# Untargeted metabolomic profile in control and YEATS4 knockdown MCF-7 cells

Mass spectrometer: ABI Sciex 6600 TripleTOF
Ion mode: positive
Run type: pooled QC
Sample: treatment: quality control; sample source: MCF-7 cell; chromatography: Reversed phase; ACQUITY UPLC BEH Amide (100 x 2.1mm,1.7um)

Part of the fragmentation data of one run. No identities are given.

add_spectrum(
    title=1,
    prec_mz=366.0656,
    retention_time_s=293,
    peaks=[
    (66.9211, 4),
    (70.0659, 54),
    (97.9932, 7),
    (116.0744, 100),
    (117.0682, 4),
    (126.0616, 4),
    (156.0847, 4),
    (176.9684, 4),
    (183.0624, 4),
    (215.9729, 4),
    (216.9509, 4),
    (220.0962, 4),
    (235.1267, 7),
    (364.0941, 7)
]
)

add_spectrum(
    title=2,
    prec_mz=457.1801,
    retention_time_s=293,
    peaks=[
    (98.0002, 9),
    (116.0759, 17),
    (124.0077, 9),
    (138.0580, 17),
    (183.0548, 52),
    (227.0409, 43),
    (245.0406, 9),
    (280.0694, 9),
    (281.0722, 9),
    (298.1126, 83),
    (308.0604, 9),
    (312.0917, 9),
    (342.1145, 100),
    (457.1798, 43)
]
)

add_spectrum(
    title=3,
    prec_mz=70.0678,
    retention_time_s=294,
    peaks=[
    (41.0401, 8),
    (42.0364, 2),
    (43.0558, 16),
    (44.0528, 2),
    (53.0399, 3),
    (54.0105, 1),
    (58.9426, 1),
    (68.0502, 8),
    (70.0670, 100)
]
)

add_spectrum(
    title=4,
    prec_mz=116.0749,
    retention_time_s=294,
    peaks=[
    (70.0682, 100)
]
)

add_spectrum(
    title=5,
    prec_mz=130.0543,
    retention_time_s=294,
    peaks=[
    (70.0670, 100)
]
)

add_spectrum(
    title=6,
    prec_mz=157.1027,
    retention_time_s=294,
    peaks=[
    (42.0337, 9),
    (70.0670, 100),
    (98.9778, 6),
    (116.0728, 6)
]
)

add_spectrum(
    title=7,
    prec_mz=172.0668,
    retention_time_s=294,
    peaks=[
    (45.9171, 5),
    (70.0659, 95),
    (84.0460, 100),
    (85.0345, 5),
    (96.0456, 5),
    (98.9778, 5),
    (113.0778, 5),
    (123.1469, 5),
    (126.0710, 5),
    (130.0484, 5),
    (139.0157, 5),
    (141.0513, 5),
    (144.1374, 5),
    (157.1012, 11)
]
)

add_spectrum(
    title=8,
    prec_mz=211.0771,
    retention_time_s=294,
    peaks=[
    (55.0504, 3),
    (56.9624, 3),
    (59.0473, 3),
    (70.0541, 3),
    (83.0607, 7),
    (84.0460, 100),
    (102.0607, 3),
    (130.0532, 18),
    (137.0575, 3),
    (138.1042, 3),
    (150.1497, 3),
    (151.9512, 3),
    (191.1512, 3),
    (207.8453, 3)
]
)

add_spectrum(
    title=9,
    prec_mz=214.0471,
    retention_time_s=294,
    peaks=[
    (54.9837, 5),
    (56.9656, 7),
    (70.0659, 35),
    (71.9535, 9),
    (98.9764, 100),
    (105.9995, 4),
    (136.0114, 7),
    (154.0198, 8)
]
)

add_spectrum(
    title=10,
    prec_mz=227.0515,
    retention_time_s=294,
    peaks=[
    (69.0170, 20),
    (70.0647, 60),
    (79.0601, 20),
    (81.0291, 20),
    (84.0473, 80),
    (84.9995, 40),
    (94.0466, 20),
    (97.0550, 20),
    (97.9862, 20),
    (98.9792, 80),
    (103.0227, 20),
    (104.0939, 20),
    (112.0565, 100),
    (130.0532, 40)
]
)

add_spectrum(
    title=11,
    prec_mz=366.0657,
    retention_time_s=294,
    peaks=[
    (70.0659, 51),
    (72.0883, 3),
    (74.0077, 3),
    (86.0992, 3),
    (96.0525, 7),
    (104.1111, 7),
    (116.0713, 100),
    (117.0515, 3),
    (124.9752, 3),
    (156.0865, 3),
    (184.0830, 10),
    (218.8324, 3),
    (219.0404, 3),
    (239.1085, 3)
]
)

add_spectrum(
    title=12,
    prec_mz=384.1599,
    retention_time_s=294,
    peaks=[
    (70.0670, 6),
    (116.0759, 8),
    (136.0098, 3),
    (137.0509, 3),
    (152.0032, 3),
    (154.0198, 12),
    (251.0877, 3),
    (269.0898, 100),
    (274.3391, 3),
    (287.1028, 5),
    (307.1656, 3)
]
)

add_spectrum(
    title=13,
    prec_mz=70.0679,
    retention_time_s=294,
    peaks=[
    (40.0104, 1),
    (41.0401, 10),
    (42.0346, 2),
    (43.0558, 8),
    (43.9083, 1),
    (44.0528, 2),
    (45.0744, 1),
    (48.0575, 1),
    (51.0237, 1),
    (53.0410, 3),
    (54.0095, 1),
    (58.0772, 1),
    (68.0502, 13),
    (70.0670, 100)
]
)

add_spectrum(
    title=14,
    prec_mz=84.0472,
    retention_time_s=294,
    peaks=[
    (41.0410, 11),
    (42.0355, 100),
    (43.0180, 17),
    (45.9495, 5),
    (53.0399, 6),
    (54.0116, 5),
    (55.0191, 5),
    (56.0538, 11),
    (57.0589, 5),
    (64.0575, 5),
    (67.0108, 5),
    (67.8833, 5),
    (70.0647, 28),
    (84.0498, 11)
]
)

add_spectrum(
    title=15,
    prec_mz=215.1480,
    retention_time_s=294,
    peaks=[
    (55.0535, 6),
    (56.0517, 3),
    (58.0665, 10),
    (59.0743, 3),
    (60.0820, 6),
    (70.0647, 21),
    (72.0835, 100),
    (98.0656, 6),
    (98.9806, 25),
    (100.0827, 6),
    (112.0788, 23),
    (116.0744, 6),
    (128.0751, 6),
    (215.1455, 26)
]
)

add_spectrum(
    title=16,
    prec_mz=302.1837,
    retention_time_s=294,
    peaks=[
    (56.9666, 4),
    (70.0659, 100),
    (72.0823, 11),
    (86.0966, 7),
    (104.1111, 14),
    (116.0774, 7),
    (125.0034, 7),
    (169.1376, 28),
    (171.9751, 7),
    (172.9477, 11),
    (184.0792, 22),
    (186.0867, 11),
    (197.1431, 7),
    (220.0378, 7)
]
)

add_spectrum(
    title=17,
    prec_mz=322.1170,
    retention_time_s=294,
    peaks=[
    (60.0581, 40),
    (61.0895, 20),
    (70.0706, 20),
    (72.0871, 20),
    (86.1018, 40),
    (101.8847, 20),
    (102.0607, 60),
    (104.1111, 100),
    (106.0299, 20),
    (112.0446, 20),
    (118.0892, 40),
    (146.9842, 100),
    (187.0311, 40),
    (263.0518, 40)
]
)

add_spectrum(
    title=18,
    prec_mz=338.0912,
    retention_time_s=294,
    peaks=[
    (60.0842, 4),
    (61.0137, 4),
    (70.0694, 4),
    (71.0788, 4),
    (86.1018, 18),
    (101.0579, 4),
    (102.0578, 7),
    (104.1082, 100),
    (105.1158, 4),
    (130.0580, 11),
    (183.0871, 7),
    (239.0607, 7),
    (279.0190, 11),
    (292.1060, 7)
]
)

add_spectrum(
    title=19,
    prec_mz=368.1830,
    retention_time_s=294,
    peaks=[
    (70.0682, 19),
    (72.0859, 6),
    (74.0246, 6),
    (83.0312, 6),
    (104.1111, 6),
    (116.0759, 6),
    (118.0984, 6),
    (132.9962, 6),
    (137.8318, 6),
    (162.8656, 6),
    (230.0130, 13),
    (244.1658, 13),
    (253.1138, 100),
    (271.1200, 13)
]
)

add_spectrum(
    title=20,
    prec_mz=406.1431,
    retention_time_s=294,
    peaks=[
    (116.0774, 11),
    (118.0602, 11),
    (120.8913, 11),
    (155.9267, 11),
    (194.0807, 11),
    (197.8126, 11),
    (214.9579, 22),
    (241.0945, 11),
    (244.0934, 11),
    (249.7822, 11),
    (253.1160, 22),
    (258.7953, 11),
    (291.0765, 100),
    (343.0196, 22)
]
)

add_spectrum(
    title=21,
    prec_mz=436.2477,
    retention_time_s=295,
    peaks=[
    (60.0450, 50),
    (116.0774, 100),
    (126.0616, 50),
    (132.1047, 50),
    (144.0699, 100),
    (168.0701, 50),
    (186.0829, 75),
    (204.0918, 75),
    (215.1414, 50),
    (233.1590, 75),
    (255.1301, 75),
    (291.0742, 75),
    (319.1222, 75),
    (401.3843, 50)
]
)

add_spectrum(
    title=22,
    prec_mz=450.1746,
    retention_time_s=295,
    peaks=[
    (99.1135, 10),
    (116.0713, 10),
    (138.0596, 10),
    (141.1481, 10),
    (145.0009, 10),
    (156.0812, 10),
    (182.0920, 10),
    (210.8608, 10),
    (215.9770, 10),
    (220.0357, 38),
    (227.0409, 10),
    (319.1347, 19),
    (335.1011, 100),
    (353.1111, 19)
]
)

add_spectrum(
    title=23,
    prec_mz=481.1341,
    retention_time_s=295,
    peaks=[
    (70.0659, 7),
    (116.0744, 100)
]
)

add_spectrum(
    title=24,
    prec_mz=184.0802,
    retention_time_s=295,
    peaks=[
    (71.0741, 16),
    (80.9759, 11),
    (83.0005, 100),
    (84.0820, 11),
    (84.9969, 11),
    (86.1004, 34),
    (91.0587, 21),
    (92.0592, 11),
    (98.9876, 42),
    (101.0099, 37),
    (110.0748, 49),
    (111.0101, 27),
    (121.0582, 16),
    (125.0034, 27)
]
)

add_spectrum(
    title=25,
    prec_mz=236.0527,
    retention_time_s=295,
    peaks=[
    (56.9655, 75),
    (60.0406, 25),
    (71.0539, 25),
    (82.9992, 50),
    (86.0926, 25),
    (87.0445, 25),
    (91.0533, 25),
    (98.9848, 50),
    (101.0169, 25),
    (106.0009, 100),
    (110.0762, 25),
    (136.0097, 75),
    (152.0032, 50),
    (154.0215, 75)
]
)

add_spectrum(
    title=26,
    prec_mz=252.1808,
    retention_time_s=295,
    peaks=[
    (52.9448, 15),
    (56.9645, 15),
    (59.0484, 15),
    (69.0111, 15),
    (70.0670, 15),
    (82.0328, 15),
    (83.0530, 15),
    (84.9619, 15),
    (99.0589, 31),
    (101.0593, 31),
    (111.0101, 15),
    (124.1172, 15),
    (154.0232, 15),
    (252.1799, 100)
]
)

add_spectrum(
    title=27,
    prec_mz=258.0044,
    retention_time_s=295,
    peaks=[
    (70.0682, 9),
    (86.0626, 9),
    (97.0314, 9),
    (98.9778, 100),
    (104.1082, 6),
    (138.0299, 6),
    (139.0256, 6),
    (152.0569, 6),
    (198.0715, 9),
    (222.0624, 6)
]
)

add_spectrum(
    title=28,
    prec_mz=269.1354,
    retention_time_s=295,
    peaks=[
    (47.9271, 9),
    (56.9666, 18),
    (70.0647, 36),
    (72.9596, 9),
    (86.0626, 9),
    (95.0633, 18),
    (98.9764, 18),
    (99.8831, 9),
    (105.9966, 9),
    (110.0762, 100),
    (126.0252, 18),
    (136.0114, 18),
    (154.0232, 27),
    (156.0811, 27)
]
)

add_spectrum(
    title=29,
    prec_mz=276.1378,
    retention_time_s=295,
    peaks=[
    (56.0528, 33),
    (58.9286, 33),
    (65.0375, 33),
    (67.0545, 33),
    (86.9895, 67),
    (97.0121, 67),
    (98.9778, 100),
    (119.0870, 67),
    (120.1014, 67),
    (132.0142, 67),
    (154.1261, 100),
    (156.0408, 100),
    (172.1427, 67),
    (195.0863, 100)
]
)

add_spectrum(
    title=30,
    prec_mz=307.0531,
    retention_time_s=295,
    peaks=[
    (71.0717, 50),
    (85.0241, 50),
    (104.1153, 50),
    (106.0269, 50),
    (116.0804, 50),
    (122.0731, 50),
    (126.0584, 100),
    (130.0355, 50),
    (135.0886, 50),
    (144.9264, 50),
    (148.0493, 50),
    (149.8846, 50),
    (160.9040, 100),
    (259.0915, 100)
]
)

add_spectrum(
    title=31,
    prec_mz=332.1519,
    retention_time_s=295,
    peaks=[
    (62.0134, 33),
    (70.0717, 67),
    (88.0795, 67),
    (98.9918, 33),
    (104.1082, 33),
    (106.0733, 33),
    (108.0290, 33),
    (116.0743, 67),
    (123.0579, 100),
    (136.0720, 33),
    (158.0291, 33),
    (255.0245, 100),
    (283.0428, 67),
    (291.0764, 67)
]
)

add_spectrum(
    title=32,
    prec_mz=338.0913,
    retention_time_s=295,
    peaks=[
    (60.0820, 5),
    (86.0991, 25),
    (104.1082, 100),
    (162.9624, 5),
    (189.0835, 5),
    (279.0189, 10)
]
)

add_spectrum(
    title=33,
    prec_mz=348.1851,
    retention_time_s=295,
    peaks=[
    (60.0559, 27),
    (70.0658, 41),
    (86.1017, 41),
    (87.1009, 27),
    (98.9862, 68),
    (104.0566, 55),
    (112.0907, 27),
    (116.0743, 55),
    (120.0736, 27),
    (136.0688, 100),
    (146.0672, 27),
    (158.0980, 41),
    (175.1279, 55),
    (348.1847, 27)
]
)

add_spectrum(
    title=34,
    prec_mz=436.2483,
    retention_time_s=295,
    peaks=[
    (84.0459, 25),
    (86.0926, 25),
    (97.0287, 25),
    (126.0568, 100),
    (132.1062, 50),
    (138.0612, 75),
    (144.0682, 75),
    (168.0791, 50),
    (176.8824, 75),
    (186.0847, 100),
    (204.0958, 75),
    (233.1568, 100),
    (304.2660, 50),
    (376.0404, 50)
]
)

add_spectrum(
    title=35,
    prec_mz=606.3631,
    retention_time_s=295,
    peaks=[
    (70.0894, 4),
    (135.8181, 4),
    (227.8271, 4),
    (233.1525, 8),
    (287.1575, 4),
    (335.8604, 4),
    (382.1780, 4),
    (401.0971, 4),
    (442.2371, 4),
    (443.0443, 4),
    (479.6956, 4),
    (488.1230, 4),
    (507.8580, 4),
    (606.3556, 100)
]
)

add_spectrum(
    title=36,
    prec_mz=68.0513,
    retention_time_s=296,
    peaks=[
    (40.0193, 29),
    (41.0401, 100),
    (42.0364, 29),
    (45.9295, 29),
    (46.9177, 29),
    (47.0670, 29),
    (48.0254, 29),
    (50.0367, 29),
    (52.0244, 29),
    (52.8783, 29),
    (53.2797, 29),
    (53.5262, 29),
    (60.9885, 33),
    (68.0513, 100)
]
)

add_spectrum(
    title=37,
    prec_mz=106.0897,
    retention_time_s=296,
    peaks=[
    (40.9052, 9),
    (41.0410, 11),
    (42.0373, 54),
    (43.0179, 11),
    (44.0490, 73),
    (44.9019, 11),
    (45.0339, 100),
    (46.0362, 9),
    (63.9462, 11),
    (68.0513, 22),
    (70.0658, 54),
    (78.0387, 11),
    (88.0821, 11),
    (91.0560, 22)
]
)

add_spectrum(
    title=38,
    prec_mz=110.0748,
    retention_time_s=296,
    peaks=[
    (41.0149, 43),
    (42.0328, 43),
    (43.0198, 43),
    (53.0676, 43),
    (53.9868, 43),
    (54.9409, 43),
    (56.0496, 43),
    (66.0342, 50),
    (67.0407, 43),
    (67.9458, 43),
    (68.0513, 43),
    (69.0450, 43),
    (83.0632, 100),
    (93.0475, 50)
]
)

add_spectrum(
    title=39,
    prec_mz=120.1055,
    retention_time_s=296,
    peaks=[
    (43.0179, 13),
    (45.0584, 5),
    (55.0566, 3),
    (58.0654, 88),
    (59.0743, 62),
    (60.0831, 15),
    (61.0280, 3),
    (102.0933, 100),
    (120.1060, 5)
]
)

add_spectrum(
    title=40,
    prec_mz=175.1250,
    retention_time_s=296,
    peaks=[
    (41.0374, 4),
    (56.0507, 5),
    (58.0654, 4),
    (59.0754, 4),
    (60.0559, 4),
    (70.0682, 30),
    (84.0459, 100),
    (102.0933, 9)
]
)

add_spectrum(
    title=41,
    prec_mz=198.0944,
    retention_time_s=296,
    peaks=[
    (70.0647, 4),
    (83.0632, 11),
    (93.0462, 11),
    (95.0606, 9),
    (98.9778, 15),
    (110.0733, 100),
    (156.0847, 4)
]
)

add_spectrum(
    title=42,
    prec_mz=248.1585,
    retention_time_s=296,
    peaks=[
    (41.0392, 12),
    (64.9243, 12),
    (70.0635, 25),
    (81.9972, 12),
    (83.0632, 12),
    (84.0472, 12),
    (85.0306, 100),
    (94.9332, 12),
    (95.0647, 12),
    (98.9778, 37),
    (103.9118, 12),
    (110.0733, 99),
    (142.0042, 37),
    (208.0053, 37)
]
)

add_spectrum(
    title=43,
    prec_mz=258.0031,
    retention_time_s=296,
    peaks=[
    (44.0490, 7),
    (56.9581, 7),
    (70.0694, 14),
    (86.0652, 27),
    (96.0070, 7),
    (97.0301, 14),
    (98.9778, 100),
    (102.8630, 7),
    (104.1125, 7),
    (111.0486, 7),
    (128.0909, 7),
    (139.0372, 14),
    (154.9385, 14),
    (204.0376, 14)
]
)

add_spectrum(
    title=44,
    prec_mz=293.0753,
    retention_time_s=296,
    peaks=[
    (60.0406, 33),
    (70.0658, 33),
    (72.0811, 67),
    (79.8832, 33),
    (81.0455, 33),
    (84.0485, 33),
    (91.0587, 33),
    (94.9277, 67),
    (98.9764, 67),
    (118.0892, 67),
    (141.0396, 33),
    (144.0648, 33),
    (172.0819, 67),
    (176.8749, 100)
]
)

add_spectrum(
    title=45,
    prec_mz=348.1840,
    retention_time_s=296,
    peaks=[
    (61.0159, 17),
    (70.0682, 17),
    (79.0501, 17),
    (86.1004, 8),
    (98.0655, 8),
    (98.9890, 8),
    (104.0594, 17),
    (112.0921, 17),
    (136.0638, 100),
    (146.0639, 25),
    (158.0962, 34),
    (174.0657, 17),
    (175.1316, 34),
    (176.8824, 25)
]
)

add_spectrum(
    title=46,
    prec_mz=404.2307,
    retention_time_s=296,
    peaks=[
    (44.0201, 20),
    (72.9980, 20),
    (86.0965, 100),
    (101.0734, 20),
    (129.0758, 20),
    (141.0696, 40),
    (143.1268, 80),
    (171.1154, 60),
    (181.8114, 40),
    (186.0962, 60),
    (219.1402, 40),
    (253.1673, 40),
    (271.1755, 40),
    (404.2358, 60)
]
)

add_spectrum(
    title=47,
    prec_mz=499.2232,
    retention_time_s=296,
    peaks=[
    (86.0939, 18),
    (116.0728, 18),
    (136.0770, 100),
    (139.8221, 18),
    (160.9076, 18),
    (169.0681, 37),
    (176.8824, 18),
    (185.1044, 37),
    (213.0972, 18),
    (223.1150, 55),
    (225.9854, 18),
    (251.1098, 55),
    (330.1696, 37),
    (499.2235, 37)
]
)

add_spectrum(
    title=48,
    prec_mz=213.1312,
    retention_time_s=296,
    peaks=[
    (70.0671, 100),
    (116.0790, 3),
    (123.0098, 3)
]
)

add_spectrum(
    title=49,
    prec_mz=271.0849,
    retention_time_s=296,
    peaks=[
    (56.9646, 16),
    (59.0679, 16),
    (62.9768, 16),
    (70.0659, 47),
    (71.0043, 16),
    (98.9780, 31),
    (112.9017, 16),
    (134.0666, 47),
    (136.0099, 31),
    (150.0604, 31),
    (152.0762, 100),
    (176.1059, 31),
    (204.1483, 31),
    (219.0802, 47)
]
)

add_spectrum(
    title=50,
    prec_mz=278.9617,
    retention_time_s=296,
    peaks=[
    (57.0717, 17),
    (98.9780, 3),
    (121.0336, 3),
    (149.0292, 100),
    (178.8807, 3),
    (201.0537, 23)
]
)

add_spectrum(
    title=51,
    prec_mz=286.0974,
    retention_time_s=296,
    peaks=[
    (57.0717, 18),
    (70.0659, 55),
    (95.0799, 18),
    (140.0734, 37),
    (141.1099, 37),
    (149.0258, 100),
    (150.0570, 55),
    (152.0762, 55),
    (165.0739, 37),
    (194.1143, 37),
    (220.0944, 37),
    (237.0921, 37),
    (238.1059, 37),
    (279.1062, 37)
]
)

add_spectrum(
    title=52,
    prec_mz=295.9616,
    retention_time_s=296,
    peaks=[
    (40.9628, 33),
    (43.0180, 67),
    (46.0668, 67),
    (87.0473, 100),
    (104.1126, 33),
    (136.0837, 67),
    (149.0258, 67),
    (152.0675, 33),
    (154.0304, 33),
    (165.0613, 67),
    (176.1321, 33),
    (177.9384, 33),
    (193.1052, 67),
    (202.8852, 67)
]
)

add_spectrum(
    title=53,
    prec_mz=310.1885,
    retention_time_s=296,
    peaks=[
    (70.0671, 51),
    (81.0443, 5),
    (98.0601, 7),
    (116.0715, 7),
    (122.0748, 49),
    (123.0815, 31),
    (140.0601, 7),
    (154.0147, 7),
    (170.0657, 58),
    (171.0697, 100),
    (188.0822, 18),
    (189.0800, 60),
    (213.1345, 26),
    (236.1366, 7)
]
)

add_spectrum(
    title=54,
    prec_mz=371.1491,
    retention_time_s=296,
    peaks=[
    (57.0707, 20),
    (71.0848, 20),
    (101.0623, 60),
    (111.0443, 20),
    (112.8972, 20),
    (122.0748, 60),
    (123.0737, 20),
    (129.0600, 100),
    (170.0712, 40),
    (171.0660, 40),
    (176.8882, 20),
    (188.0803, 40),
    (189.0916, 20),
    (213.1345, 40)
]
)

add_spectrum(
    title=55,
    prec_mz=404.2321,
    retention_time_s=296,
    peaks=[
    (75.0792, 15),
    (86.0980, 100),
    (129.0520, 15),
    (143.1254, 15),
    (171.1193, 29),
    (186.0888, 44),
    (200.1461, 15),
    (201.1275, 15),
    (219.1364, 15),
    (250.9900, 15),
    (271.1875, 29),
    (343.1632, 15),
    (364.2313, 15),
    (366.9399, 15)
]
)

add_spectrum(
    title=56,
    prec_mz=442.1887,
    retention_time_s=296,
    peaks=[
    (61.0720, 25),
    (70.0695, 25),
    (116.0745, 100),
    (119.1148, 25),
    (160.9025, 25),
    (176.8920, 25),
    (178.8864, 50),
    (183.1539, 25),
    (237.2090, 25),
    (279.9803, 25),
    (295.9452, 25),
    (341.9667, 25),
    (400.0008, 25),
    (404.2421, 50)
]
)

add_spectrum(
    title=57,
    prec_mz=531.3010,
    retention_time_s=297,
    peaks=[
    (57.9007, 25),
    (62.9232, 25),
    (86.1019, 25),
    (94.1012, 25),
    (116.0775, 50),
    (143.9723, 25),
    (176.8826, 100),
    (187.1505, 50),
    (189.0877, 25),
    (203.1095, 50),
    (228.1479, 75),
    (329.2030, 50),
    (332.8081, 50),
    (398.2151, 50)
]
)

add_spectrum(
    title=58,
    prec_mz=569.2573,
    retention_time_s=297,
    peaks=[
    (173.2067, 8),
    (184.0546, 8),
    (225.9899, 8),
    (347.8784, 8),
    (351.9348, 8),
    (358.3598, 8),
    (373.9455, 8),
    (399.1103, 8),
    (411.0263, 16),
    (416.2541, 8),
    (428.1365, 8),
    (428.7154, 8),
    (471.0343, 16),
    (569.2526, 100)
]
)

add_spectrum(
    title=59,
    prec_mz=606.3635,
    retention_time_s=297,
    peaks=[
    (129.8579, 4),
    (176.8901, 4),
    (298.3654, 4),
    (321.1140, 4),
    (333.7497, 4),
    (360.1606, 4),
    (420.7708, 11),
    (436.2146, 4),
    (452.7259, 4),
    (481.3260, 4),
    (514.2924, 4),
    (569.2728, 8),
    (571.2763, 4),
    (606.3635, 100)
]
)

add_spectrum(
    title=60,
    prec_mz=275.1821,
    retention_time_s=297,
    peaks=[
    (46.0678, 19),
    (70.0648, 19),
    (71.0611, 38),
    (72.0800, 19),
    (94.9292, 38),
    (98.9766, 38),
    (116.0790, 38),
    (124.0783, 38),
    (134.0649, 38),
    (150.0638, 38),
    (158.1371, 38),
    (176.8808, 57),
    (203.1575, 100),
    (275.1827, 38)
]
)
